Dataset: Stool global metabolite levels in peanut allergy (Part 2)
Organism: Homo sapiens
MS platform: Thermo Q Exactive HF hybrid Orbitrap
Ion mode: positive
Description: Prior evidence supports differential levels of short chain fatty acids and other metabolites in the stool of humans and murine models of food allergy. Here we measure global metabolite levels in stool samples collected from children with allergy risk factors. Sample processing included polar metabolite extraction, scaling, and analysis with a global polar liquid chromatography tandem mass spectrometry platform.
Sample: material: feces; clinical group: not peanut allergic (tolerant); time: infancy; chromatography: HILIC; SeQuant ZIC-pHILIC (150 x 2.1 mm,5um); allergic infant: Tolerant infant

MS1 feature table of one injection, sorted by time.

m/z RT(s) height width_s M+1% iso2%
163.1331 496 4.2e5 39 - -
303.1563 496 3.1e5 18 - -
307.1628 496 2.3e5 13 - -
368.7534 496 2.0e5 39 - -
365.1797 496 1.6e5 11 - -
317.2053 496 1.5e5 16 - -
151.0558 496 1.3e5 14 - -
234.0966 496 1.3e5 54 - -
353.1722 496 1.1e5 14 - -
499.2171 496 1.1e5 12 - -
172.0968 496 1.0e5 14 - -
465.2658 496 1.0e5 20 - -
154.0725 496 9.7e4 12 - -
138.0490 497 5.7e5 14 - -
161.1283 497 5.6e5 25 - -
90.0556 497 4.1e5 19 - -
86.0606 497 1.6e5 9 - -
252.1606 497 1.4e5 17 - -
372.1776 497 1.3e5 17 - -
178.0713 497 1.3e5 9 - -
245.1255 497 1.3e5 10 - -
353.1687 497 1.2e5 22 - -
240.0965 497 9.8e4 11 - -
303.1534 499 3.7e5 18 - -
203.1389 499 3.0e5 15 - -
255.1461 499 2.3e5 17 - -
201.0878 499 2.2e5 9 - -
406.1841 499 2.2e5 16 - -
196.0611 499 2.0e5 6 - -
169.0694 499 2.0e5 12 - -
109.0638 499 2.0e5 12 - -
196.0725 499 1.9e5 12 - -
161.1305 499 1.7e5 11 - -
184.0781 499 1.6e5 9 - -
280.1406 499 1.5e5 18 - -
317.2084 499 1.5e5 13 - -
192.1237 499 1.4e5 8 - -
365.1842 499 1.3e5 10 - -
70.0659 499 1.1e5 17 - -
105.0426 499 1.1e5 11 - -
273.1432 499 1.0e5 9 - -
198.0767 500 5.4e5 6 - -
155.0692 500 4.6e5 14 - -
289.1379 500 4.3e5 18 15 -
157.0976 500 2.0e5 8 - -
166.1443 500 1.8e5 26 - -
359.2417 500 1.8e5 39 - -
194.1022 500 1.7e5 9 - -
168.0868 500 1.3e5 5 - -
311.1193 500 1.3e5 14 - -
311.1232 500 1.1e5 12 - -
159.0920 500 9.9e4 13 - -
184.0607 501 5.0e5 15 - -
187.0372 501 3.8e5 12 - -
114.0554 501 3.5e5 13 - -
255.1439 501 2.6e5 20 - -
406.1795 501 2.3e5 16 - -
219.1348 501 1.4e5 16 - -
368.7574 501 1.4e5 13 - -
144.1024 501 1.3e5 8 - -
332.1795 501 1.1e5 20 - -
275.1615 501 1.1e5 15 - -
144.9826 503 4.2e5 20 - -
187.0366 503 3.9e5 12 - -
289.1405 503 3.7e5 20 17 -
176.0922 503 3.2e5 25 - -
227.1147 503 2.1e5 14 - -
164.0377 503 1.1e5 13 - -
203.1398 504 2.9e5 13 - -
237.0858 504 2.7e5 26 - -
90.0920 504 1.2e5 34 - -
382.1800 505 2.9e5 19 - -
194.1026 505 2.0e5 25 - -
226.1261 505 1.9e5 16 - -
174.0765 506 6.0e5 13 - -
144.6181 506 4.8e5 12 - -
308.1540 506 4.7e5 20 17 -
213.1237 506 4.2e5 16 - -
171.1131 506 4.2e5 41 - -
158.0583 506 3.1e5 12 - -
382.1838 506 3.1e5 14 - -
180.1240 506 2.9e5 26 - -
213.0989 506 2.8e5 42 - -
162.0763 506 2.7e5 11 - -
114.0556 506 2.3e5 8 - -
174.1128 506 2.2e5 24 - -
171.1495 506 1.7e5 6 - -
234.1347 506 1.2e5 17 - -
102.0557 506 1.1e5 8 - -
200.0918 506 1.1e5 13 - -
137.0460 506 1.1e5 36 - -
196.0610 506 1.0e5 12 - -
237.0880 507 3.4e5 29 - -
398.1637 507 2.2e5 18 - -
306.1926 507 2.2e5 16 25 -
100.0512 507 2.1e5 13 - -
150.0761 507 2.1e5 23 - -
236.1119 507 1.7e5 17 - -
245.1847 507 1.6e5 12 - -
226.1283 507 1.6e5 19 36 -
